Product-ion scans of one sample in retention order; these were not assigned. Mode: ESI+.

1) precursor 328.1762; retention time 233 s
mass        norm. int.
70.064      1166
81.044      363
82.052      1239
84.080      340
86.096      580
116.071     732
121.040     512
128.107     1144
132.080     928
189.113     345
201.138     431
208.144     453
213.123     651
218.129     1021
248.140     856
300.183     1046
328.177     10000

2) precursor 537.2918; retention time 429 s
mass        norm. int.
70.064      612
98.061      312
116.070     587
122.060     402
134.081     1066
150.055     437
152.093     537
167.146     555
176.034     352
235.083     376
277.114     526
281.114     461
283.131     660
326.136     336
352.115     569
357.144     357
369.143     652
537.293     10000

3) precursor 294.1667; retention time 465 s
mass        norm. int.
278.212     304
294.169     10000

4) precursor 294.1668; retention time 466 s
mass        norm. int.
115.039     382
294.168     10000

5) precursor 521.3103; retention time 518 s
mass        norm. int.
105.033     4822
110.071     1467
162.103     577
207.124     533
235.120     10000
236.121     878
521.313     8833

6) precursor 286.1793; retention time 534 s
mass        norm. int.
156.080     470
159.068     576
167.142     594
183.068     4441
184.075     3760
185.079     759
196.077     1310
197.084     1747
198.092     929
210.091     925
211.100     840
268.170     10000
269.173     1512
284.203     1279
286.180     3879

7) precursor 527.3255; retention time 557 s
mass        norm. int.
256.170     10000
257.173     1685
272.165     5664
273.169     906

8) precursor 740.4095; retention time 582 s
mass        norm. int.
437.194     283
448.245     1278
449.250     287
528.346     188
664.399     4158
665.402     1450
666.401     271
740.412     10000

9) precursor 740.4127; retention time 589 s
mass        norm. int.
437.194     386
448.247     1202
449.252     292
528.348     271
664.399     5156
665.402     1989
666.405     420
740.414     10000

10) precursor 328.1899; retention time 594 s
mass        norm. int.
159.069     485
183.068     3462
184.075     3188
185.081     460
196.076     576
197.083     1692
198.090     814
210.092     568
211.099     525
268.170     10000
269.173     2030
286.181     478
328.191     3237

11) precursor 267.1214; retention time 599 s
mass        norm. int.
131.049     1797
159.068     10000
160.075     913
172.076     2642
177.042     877
183.068     6772
184.075     3711
185.082     1182
196.076     3154
197.083     2157
198.091     2206
210.092     7168
211.099     3469
212.104     919

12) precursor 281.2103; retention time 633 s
mass        norm. int.
83.085      2264
99.044      5718
167.144     5142
173.083     8213
184.076     3508
196.075     2522
197.084     8179
198.091     5337
210.091     3679
224.107     5537
263.200     2434
281.213     10000

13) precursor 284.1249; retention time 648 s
mass        norm. int.
146.060     1877
147.068     718
159.068     775
173.084     1287
174.055     2749
175.063     6982
184.076     3481
186.055     1136
188.071     884
196.076     1252
197.084     878
198.091     1379
282.185     5298
284.126     10000

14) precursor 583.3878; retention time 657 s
mass        norm. int.
284.202     10000
285.205     2598
300.196     6982
301.200     1521

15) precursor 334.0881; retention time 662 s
mass        norm. int.
318.060     7090
319.066     4004
320.068     992
334.090     10000

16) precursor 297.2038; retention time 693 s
mass        norm. int.
111.044     2137
144.080     3728
160.076     1783
172.076     7856
173.084     10000
174.091     2805
176.071     2279
184.076     5200
186.092     2993
187.100     2827
198.092     7412
202.086     1825
212.107     3933
251.202     1938
279.196     3647

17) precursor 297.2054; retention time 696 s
mass        norm. int.
130.065     2847
144.081     5005
172.076     9097
173.084     9624
176.071     3467
184.076     5986
186.092     3831
198.091     10000
212.107     4321
279.197     4155

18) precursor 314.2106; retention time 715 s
mass        norm. int.
125.059     1220
130.065     630
144.080     461
172.076     1052
173.083     1392
176.070     817
184.076     970
186.091     598
198.091     1103
212.108     551
223.169     837
314.213     10000

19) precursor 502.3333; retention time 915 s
mass        norm. int.
173.083     1265
186.091     936
212.108     10000
213.111     1615
226.123     1247
240.140     880
254.155     579
268.170     422
282.186     638
283.193     5225
284.197     1456
502.334     1882

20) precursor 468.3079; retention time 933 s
mass        norm. int.
172.076     573
173.083     1396
176.070     439
186.092     782
198.090     443
200.071     540
300.197     10000
301.199     1594
468.312     4153

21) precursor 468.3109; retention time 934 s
mass        norm. int.
172.076     481
173.083     1009
174.091     418
176.070     508
186.093     427
198.091     401
200.069     662
300.196     10000
301.200     1949
468.312     4624

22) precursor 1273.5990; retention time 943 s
mass        norm. int.
581.244     1343
582.248     402
637.307     10000
638.310     3267
639.313     606
1273.607    3875

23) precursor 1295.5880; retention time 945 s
mass        norm. int.
637.310     632
659.289     10000
660.292     3416
661.294     660
977.437     1669
977.940     1718
978.442     969
978.946     413
1293.099    480
1293.597    609
1295.590    5767

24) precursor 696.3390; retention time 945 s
mass        norm. int.
147.117     737
239.047     521
337.024     2263
393.086     2910
469.117     433
525.182     2194
526.185     574
581.243     4565
582.248     1343
637.306     10000
638.309     3169
639.313     547
659.288     2852
660.293     483

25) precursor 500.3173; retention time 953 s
mass        norm. int.
173.084     1401
184.074     447
186.092     1315
197.084     439
198.091     439
212.107     10000
213.111     1901
226.122     1324
240.139     767
282.186     2163
283.193     3889
284.196     914
500.321     2793

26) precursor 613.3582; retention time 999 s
mass        norm. int.
146.060     1104
170.060     877
174.055     471
184.075     524
188.071     1113
216.066     2664
300.196     10000
301.199     1884
314.175     968
613.362     713

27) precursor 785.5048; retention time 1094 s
mass        norm. int.
195.004     593
267.193     1005
315.105     4353
316.109     583
333.117     499
493.386     1610
559.307     768
639.447     557
785.503     10000

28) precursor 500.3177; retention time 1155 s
mass        norm. int.
173.084     744
198.092     748
212.107     462
282.186     1170
284.201     10000
285.205     1990
500.319     3035

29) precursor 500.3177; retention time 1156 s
mass        norm. int.
173.083     746
198.091     495
282.185     597
284.201     10000
285.204     1724
500.319     2661

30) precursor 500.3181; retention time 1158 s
mass        norm. int.
173.084     753
282.186     594
284.201     10000
285.204     1676
500.320     2224

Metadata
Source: Burkholderia thailandensis
Mass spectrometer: impact II
Study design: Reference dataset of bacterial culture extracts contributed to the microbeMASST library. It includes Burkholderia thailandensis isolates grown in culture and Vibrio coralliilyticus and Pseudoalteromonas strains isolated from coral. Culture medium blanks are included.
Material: bacterial culture extract
Extract: ethyl acetate (100%)
